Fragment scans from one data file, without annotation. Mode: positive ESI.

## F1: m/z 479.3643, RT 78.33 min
50-100%: 461.368 / 443.356 / 433.364 / 417.331 / 415.383 / 415.352 / 339.284 / 338.276 / 301.286 / 269.225 / 229.048 / 211.094 / 187.148 / 184.071 / 163.140 / 133.101 / 67.054 / 46.065. 15-50%: 447.340 / 443.380 / 425.347 / 423.346 / 401.341 / 307.257 / 291.237 / 289.281 / 249.178 / 201.146 / 201.018 / 185.129 / 181.048 / 167.129 / 125.018 / 107.048 / 86.095 / 44.050.

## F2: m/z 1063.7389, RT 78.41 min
50-100%: 573.371 / 572.369. 15-50%: 104.107. 0-15%: 1061.217 / 1059.031 / 1045.717 / 1045.095 / 1033.673 / 1033.512 / 935.443 / 831.525 / 623.298 / 574.371 / 573.307 / 550.382 / 546.349 / 544.334 / 543.312 / 511.248.

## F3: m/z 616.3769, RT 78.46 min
50-100%: 148.113. 0-15%: 616.373 / 572.364 / 557.301 / 539.315 / 513.286 / 469.262 / 433.311 / 360.233 / 319.218 / 301.207 / 156.138 / 148.088 / 147.116 / 123.115 / 104.107 / 86.097.

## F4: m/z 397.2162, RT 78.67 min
50-100%: 315.162. 15-50%: 189.021 / 175.005 / 172.991 / 160.990 / 158.972. 0-15%: 361.311 / 316.162 / 301.085 / 285.111 / 259.102 / 245.084 / 243.068 / 217.055 / 215.037 / 211.080 / 201.021 / 197.061 / 187.004 / 183.046 / 171.046 / 169.029 / 167.014 / 165.055 / 155.014 / 151.146 / 146.975 / 145.099 / 144.018 / 143.017 / 140.999 / 139.109 / 128.999 / 100.956 / 71.087 / 57.935.

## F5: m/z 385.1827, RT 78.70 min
50-100%: 385.181. 15-50%: 383.167 / 249.057 / 237.053 / 210.034 / 155.985 / 141.970 / 133.981. 0-15%: 381.147 / 291.102 / 283.105 / 274.063 / 266.068 / 253.067 / 251.068 / 251.051 / 229.066 / 228.056 / 227.050 / 226.041 / 224.052 / 211.036 / 198.032 / 187.020 / 171.007 / 168.993 / 165.033 / 161.002 / 156.996 / 145.100 / 143.975 / 142.981 / 134.989 / 123.115 / 109.100 / 99.042.

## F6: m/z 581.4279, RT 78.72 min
50-100%: 581.431 / 563.367. 0-15%: 564.369 / 536.300 / 532.094 / 526.327 / 517.415 / 510.320 / 509.379 / 442.177 / 395.330 / 393.196 / 393.088 / 391.316 / 361.229 / 359.218 / 333.132 / 330.178 / 311.156 / 295.108 / 288.164 / 286.073 / 285.189 / 281.124 / 253.091 / 248.168 / 199.912 / 193.085 / 182.057 / 174.060 / 136.048 / 133.097 / 107.085 / 101.096 / 100.114 / 47.062.

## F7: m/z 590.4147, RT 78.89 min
50-100%: 558.384. 15-50%: 590.408 / 100.111. 0-15%: 573.437 / 572.435 / 572.309 / 559.387 / 557.379 / 555.451 / 554.427 / 549.304 / 532.248 / 531.242 / 522.383 / 443.186 / 415.283 / 368.249 / 339.249 / 334.158 / 305.239 / 305.180 / 295.115 / 279.271 / 277.209 / 263.158 / 227.126 / 222.030 / 60.081 / 55.054.

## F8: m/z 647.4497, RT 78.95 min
50-100%: 647.450. 0-15%: 629.432 / 629.378 / 615.413 / 615.374 / 615.028 / 611.355 / 589.905 / 589.343 / 583.246 / 562.379 / 549.414 / 549.162 / 490.204 / 489.323 / 481.354 / 478.199 / 471.307 / 465.352 / 463.207 / 458.159 / 445.242 / 439.289 / 431.347 / 367.212 / 318.209 / 315.972 / 313.216 / 263.198 / 219.113 / 184.071 / 139.113 / 70.064 / 57.068 / 57.057 / 43.019.

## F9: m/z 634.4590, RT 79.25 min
50-100%: 184.073. 0-15%: 565.298 / 508.374 / 479.329 / 458.361 / 423.230 / 368.127 / 353.228 / 339.257 / 296.112 / 278.992 / 250.163 / 185.073 / 137.093 / 136.004 / 135.115 / 100.111 / 95.060 / 86.097.

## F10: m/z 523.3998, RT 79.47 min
50-100%: 184.073 / 104.107. 15-50%: 523.392. 0-15%: 506.362 / 491.355 / 491.330 / 487.406 / 487.379 / 481.231 / 469.363 / 347.293 / 345.273 / 339.248 / 258.110 / 185.076 / 141.127 / 109.100 / 105.110 / 86.097.

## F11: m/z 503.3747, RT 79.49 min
50-100%: 503.368 / 317.208. 0-15%: 485.394 / 485.355 / 467.387 / 407.312 / 375.291 / 371.295 / 361.304 / 359.284 / 355.262 / 325.252 / 319.256 / 318.211 / 305.243 / 279.023 / 265.214 / 263.199 / 247.240 / 246.229 / 209.113 / 189.162 / 184.071 / 175.146 / 165.090 / 139.149 / 123.117 / 121.102 / 104.108 / 97.100 / 95.085 / 71.048 / 69.071 / 57.072 / 55.056 / 43.056.

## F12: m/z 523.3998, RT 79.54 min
50-100%: 184.072 / 104.107. 15-50%: 523.393. 0-15%: 506.357 / 505.342 / 477.397 / 469.393 / 469.362 / 341.305 / 339.255 / 315.230 / 185.075 / 123.117 / 121.101 / 111.118 / 105.111 / 86.096 / 60.081.

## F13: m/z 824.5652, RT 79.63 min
50-100%: 824.564 / 184.071. 0-15%: 806.562 / 788.542 / 650.438 / 185.077 / 86.096 / 59.072.

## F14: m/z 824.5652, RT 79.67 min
50-100%: 824.562 / 184.073. 0-15%: 806.554 / 798.615 / 788.542 / 736.481 / 706.455 / 650.443 / 543.337 / 532.367 / 510.387 / 480.266 / 474.330 / 256.085 / 222.089 / 185.064 / 104.106 / 86.096 / 72.078 / 56.049.

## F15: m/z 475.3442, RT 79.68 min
50-100%: 363.172 / 307.106. 15-50%: 419.233. 0-15%: 457.364 / 439.354 / 431.343 / 429.364 / 373.304 / 364.174 / 361.270 / 341.240 / 337.180 / 325.254 / 321.240 / 315.267 / 305.246 / 280.231 / 255.173 / 253.192 / 251.045 / 243.133 / 229.194 / 207.136 / 199.114 / 195.097 / 191.027 / 184.072 / 177.088 / 147.116 / 111.116 / 111.080 / 95.086 / 83.085 / 69.069 / 67.055 / 57.071.

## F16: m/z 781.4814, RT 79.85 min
50-100%: 781.477. 15-50%: 703.499 / 184.072. 0-15%: 766.248 / 761.422 / 755.265 / 744.868 / 737.482 / 729.466 / 722.423 / 717.360 / 704.094 / 699.565 / 694.446 / 685.271 / 683.424 / 671.707 / 663.357 / 631.458 / 554.415 / 545.397 / 533.363 / 521.388 / 502.274 / 454.201 / 453.295 / 453.241 / 437.316 / 426.113 / 375.258 / 270.143 / 269.216 / 185.073 / 183.865 / 166.066 / 43.018.

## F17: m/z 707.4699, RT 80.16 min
50-100%: 707.471 / 184.072. 0-15%: 696.213 / 656.843 / 643.280 / 612.236 / 611.257 / 610.033 / 555.251 / 549.815 / 525.348 / 524.229 / 510.216 / 492.217 / 485.801 / 477.193 / 404.184 / 403.186 / 393.255 / 359.153 / 347.144 / 323.177 / 320.184 / 315.198 / 300.320 / 261.219 / 211.044 / 186.074 / 185.075 / 124.998 / 104.105 / 86.096 / 58.066.

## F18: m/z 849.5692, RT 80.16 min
50-100%: 849.568 / 184.072. 0-15%: 832.553 / 832.513 / 831.555 / 821.361 / 791.447 / 786.414 / 781.396 / 766.173 / 737.374 / 667.454 / 666.443 / 634.408 / 588.827 / 584.251 / 566.316 / 546.428 / 538.766 / 519.398 / 519.323 / 517.384 / 511.334 / 507.454 / 501.331 / 497.338 / 478.307 / 477.259 / 261.900 / 187.220 / 186.074 / 185.075 / 137.132 / 95.085 / 57.069 / 57.054.

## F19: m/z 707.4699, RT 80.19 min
50-100%: 707.469 / 184.073. 15-50%: 403.182. 0-15%: 704.334 / 673.091 / 670.052 / 649.344 / 596.215 / 569.230 / 556.265 / 556.238 / 555.238 / 525.355 / 525.233 / 524.238 / 510.223 / 492.211 / 478.189 / 477.180 / 411.235 / 404.184 / 373.169 / 297.126 / 286.733 / 274.081 / 196.157 / 185.080 / 176.114 / 165.086 / 146.963 / 133.084 / 109.027 / 104.106 / 86.097.

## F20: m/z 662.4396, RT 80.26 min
50-100%: 184.071. 15-50%: 631.451 / 630.432 / 603.360 / 479.359 / 235.110 / 228.199 / 123.079. 0-15%: 645.166 / 645.130 / 644.507 / 630.714 / 616.268 / 604.366 / 582.243 / 573.443 / 571.341 / 529.293 / 485.412 / 475.344 / 464.199 / 430.972 / 429.132 / 384.143 / 382.123 / 368.279 / 364.210 / 349.290 / 337.262 / 297.110 / 296.108 / 212.144 / 165.089 / 89.058 / 86.096 / 69.071.

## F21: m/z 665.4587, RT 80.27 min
50-100%: 665.458 / 184.072. 15-50%: 185.075. 0-15%: 647.153 / 633.470 / 497.271 / 381.286 / 369.194 / 352.166 / 275.202 / 205.192 / 165.090 / 147.111 / 124.997 / 87.098 / 86.096 / 67.054.

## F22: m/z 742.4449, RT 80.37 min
50-100%: 742.441 / 481.230. 15-50%: 524.274. 0-15%: 732.773 / 708.610 / 683.390 / 683.368 / 674.376 / 605.238 / 577.428 / 565.488 / 546.218 / 525.269 / 493.374 / 482.237 / 462.250 / 459.333 / 448.298 / 418.776 / 389.135 / 384.241 / 383.253 / 383.173 / 382.174 / 361.262 / 347.104 / 327.215 / 314.148 / 303.261 / 290.131 / 184.073 / 175.147 / 164.007 / 120.965 / 113.096 / 86.095.

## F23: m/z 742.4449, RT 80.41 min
50-100%: 742.443 / 481.231. 15-50%: 524.275 / 184.072 / 164.005. 0-15%: 715.358 / 707.598 / 697.275 / 687.853 / 683.369 / 642.508 / 633.226 / 601.389 / 583.252 / 525.283 / 482.238 / 462.258 / 459.334 / 458.317 / 444.142 / 441.340 / 441.303 / 383.298 / 383.260 / 361.273 / 314.067 / 307.143 / 304.111 / 252.067 / 219.173 / 212.056 / 201.075 / 189.168 / 120.966 / 69.070 / 62.061.

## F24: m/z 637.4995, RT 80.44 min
50-100%: 637.499. 0-15%: 619.449 / 619.363 / 619.251 / 606.303 / 601.462 / 591.326 / 584.466 / 581.246 / 577.473 / 567.437 / 538.380 / 525.177 / 502.295 / 495.085 / 489.350 / 483.231 / 481.164 / 477.238 / 457.359 / 429.369 / 409.182 / 404.723 / 363.285 / 356.199 / 354.677 / 339.237 / 337.120 / 335.214 / 295.237 / 268.205 / 263.232 / 237.995 / 184.072 / 100.114 / 83.085.

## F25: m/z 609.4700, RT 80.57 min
50-100%: 592.457 / 591.465 / 573.445 / 555.434 / 359.211 / 335.250 / 291.231 / 279.228 / 277.211 / 261.113 / 184.072 / 111.115. 15-50%: 564.404 / 557.451 / 556.442 / 511.410 / 479.371 / 432.312 / 405.334 / 403.354 / 389.342 / 377.301 / 330.172 / 315.254 / 293.203 / 291.194 / 253.191 / 216.181 / 195.133 / 187.145 / 177.162 / 171.099 / 166.053 / 149.123 / 104.105 / 95.086.

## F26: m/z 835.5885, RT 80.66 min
50-100%: 835.587 / 184.072. 15-50%: 817.579 / 677.457. 0-15%: 818.576 / 818.533 / 817.403 / 800.530 / 800.504 / 799.555 / 781.556 / 717.492 / 716.486 / 649.352 / 583.248 / 555.342 / 523.346 / 503.305 / 489.346 / 474.381 / 465.250 / 419.297 / 370.124 / 329.207 / 299.142 / 185.075 / 140.066 / 136.077 / 124.999 / 98.984 / 94.030 / 81.070 / 71.074.

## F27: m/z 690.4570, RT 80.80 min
50-100%: 184.073. 0-15%: 673.430 / 658.447 / 658.405 / 631.358 / 594.283 / 593.458 / 529.410 / 508.358 / 507.356 / 406.149 / 395.311 / 395.249 / 393.273 / 389.319 / 388.150 / 365.245 / 295.107 / 171.101 / 152.080 / 136.060 / 101.115 / 100.113 / 86.095 / 71.074.

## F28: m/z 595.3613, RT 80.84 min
50-100%: 371.187. 0-15%: 578.348 / 577.474 / 577.421 / 577.339 / 559.474 / 559.321 / 533.364 / 513.348 / 505.236 / 493.244 / 467.372 / 449.289 / 435.201 / 415.340 / 393.225 / 372.188 / 370.193 / 359.225 / 354.176 / 353.174 / 337.169 / 335.165 / 323.151 / 281.111 / 279.228 / 279.099 / 265.139 / 241.032 / 223.096 / 221.079 / 144.969 / 137.132 / 119.086 / 108.086 / 66.996.

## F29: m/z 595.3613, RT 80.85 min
50-100%: 371.186. 15-50%: 595.352 / 353.176. 0-15%: 577.412 / 577.340 / 559.468 / 559.300 / 549.331 / 512.758 / 453.217 / 449.355 / 449.295 / 393.224 / 372.189 / 339.176 / 336.163 / 335.164 / 321.152 / 317.238 / 297.098 / 279.231 / 275.147 / 241.036 / 199.024 / 195.038 / 184.069 / 172.104 / 166.982 / 165.159 / 153.049 / 151.114 / 131.085 / 127.071 / 114.066 / 110.972 / 100.111.

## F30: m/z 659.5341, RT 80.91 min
50-100%: 231.169 / 165.090. 15-50%: 72.081. 0-15%: 659.537 / 627.454 / 627.423 / 627.377 / 623.449 / 591.221 / 489.344 / 476.407 / 475.202 / 430.365 / 429.368 / 428.361 / 362.238 / 334.762 / 327.245 / 307.266 / 295.103 / 243.169 / 232.167 / 205.120 / 195.208 / 184.073 / 179.107 / 166.089 / 133.076 / 133.063 / 132.100 / 121.051 / 95.085 / 85.100 / 46.064.

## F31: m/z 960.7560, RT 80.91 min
50-100%: 492.373 / 491.370. 0-15%: 947.863 / 945.070 / 943.489 / 942.213 / 940.553 / 929.196 / 896.429 / 856.433 / 848.922 / 816.399 / 772.577 / 747.413 / 695.340 / 663.325 / 605.386 / 547.291 / 535.326 / 523.303 / 514.355 / 513.351 / 492.238 / 473.353 / 464.268 / 257.189 / 165.094 / 104.105.

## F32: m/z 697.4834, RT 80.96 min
50-100%: 665.455 / 184.073. 15-50%: 185.076. 0-15%: 697.485 / 666.459 / 638.353 / 125.001.

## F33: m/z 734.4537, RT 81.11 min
50-100%: 675.364. 15-50%: 676.361 / 605.394 / 551.370 / 86.096. 0-15%: 716.472 / 716.435 / 702.453 / 700.503 / 676.779 / 675.277 / 674.414 / 664.402 / 643.401 / 598.237 / 597.328 / 552.363 / 551.413 / 551.324 / 550.423 / 550.210 / 529.372 / 519.391 / 501.285 / 500.271 / 336.324 / 287.119 / 184.071 / 177.132 / 165.088 / 146.981 / 143.028 / 137.138 / 121.099 / 105.108 / 76.021.

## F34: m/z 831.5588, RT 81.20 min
50-100%: 831.556 / 184.072. 15-50%: 814.557 / 813.544. 0-15%: 796.544 / 778.543 / 714.475 / 674.437 / 513.322 / 185.074 / 166.061 / 105.110 / 86.098 / 55.055.

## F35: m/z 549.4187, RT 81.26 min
50-100%: 549.413. 15-50%: 297.200. 0-15%: 532.437 / 532.406 / 531.443 / 531.392 / 513.430 / 513.356 / 495.410 / 481.374 / 438.785 / 433.364 / 416.352 / 401.336 / 391.343 / 391.313 / 353.267 / 335.207 / 299.238 / 291.229 / 290.086 / 283.187 / 273.222 / 253.217 / 243.213 / 184.072 / 171.111 / 165.126 / 157.099 / 146.105 / 141.123 / 137.095 / 133.103 / 100.110 / 100.038 / 70.074.

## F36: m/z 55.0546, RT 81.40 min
50-100%: 53.037.

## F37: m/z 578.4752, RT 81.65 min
50-100%: 578.482. 15-50%: 560.472 / 184.072 / 165.126 / 111.116 / 81.070. 0-15%: 561.481 / 561.379 / 542.462 / 464.381 / 417.334 / 355.212 / 340.252 / 339.248 / 338.201 / 334.280 / 306.244 / 280.232 / 279.230 / 264.240 / 263.236 / 221.223 / 211.130 / 186.144 / 183.173 / 179.140 / 166.130 / 148.122 / 147.115 / 139.113 / 109.100 / 105.070 / 104.106 / 69.067 / 69.033 / 57.071.

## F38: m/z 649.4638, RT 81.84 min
50-100%: 649.464. 0-15%: 631.461 / 631.398 / 617.374 / 613.382 / 590.313 / 573.242 / 560.895 / 558.428 / 521.437 / 511.445 / 505.348 / 496.345 / 495.244 / 489.350 / 478.307 / 473.398 / 462.364 / 461.356 / 453.344 / 443.099 / 393.054 / 377.235 / 366.159 / 362.221 / 351.991 / 351.204 / 351.151 / 317.208 / 259.046 / 211.094 / 209.101 / 185.009 / 184.073 / 181.082 / 100.111.

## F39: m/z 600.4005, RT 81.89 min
50-100%: 600.401 / 541.327 / 104.110. 0-15%: 542.329 / 146.984 / 86.099.

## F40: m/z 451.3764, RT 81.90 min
50-100%: 415.376. 15-50%: 433.384 / 405.394 / 391.374 / 319.281 / 285.277 / 261.245 / 189.187 / 177.184 / 155.129 / 151.133 / 147.139 / 137.117 / 119.105 / 109.121 / 105.088 / 79.072 / 71.104 / 67.072 / 57.087. 0-15%: 397.367 / 389.361 / 369.366 / 307.283 / 303.287 / 301.309 / 291.252 / 279.255 / 267.227 / 261.284 / 245.247 / 175.171 / 159.137 / 149.155 / 131.107 / 95.106.

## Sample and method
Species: Homo sapiens
Instrument: 6545 Q-TOF LC/MS
Study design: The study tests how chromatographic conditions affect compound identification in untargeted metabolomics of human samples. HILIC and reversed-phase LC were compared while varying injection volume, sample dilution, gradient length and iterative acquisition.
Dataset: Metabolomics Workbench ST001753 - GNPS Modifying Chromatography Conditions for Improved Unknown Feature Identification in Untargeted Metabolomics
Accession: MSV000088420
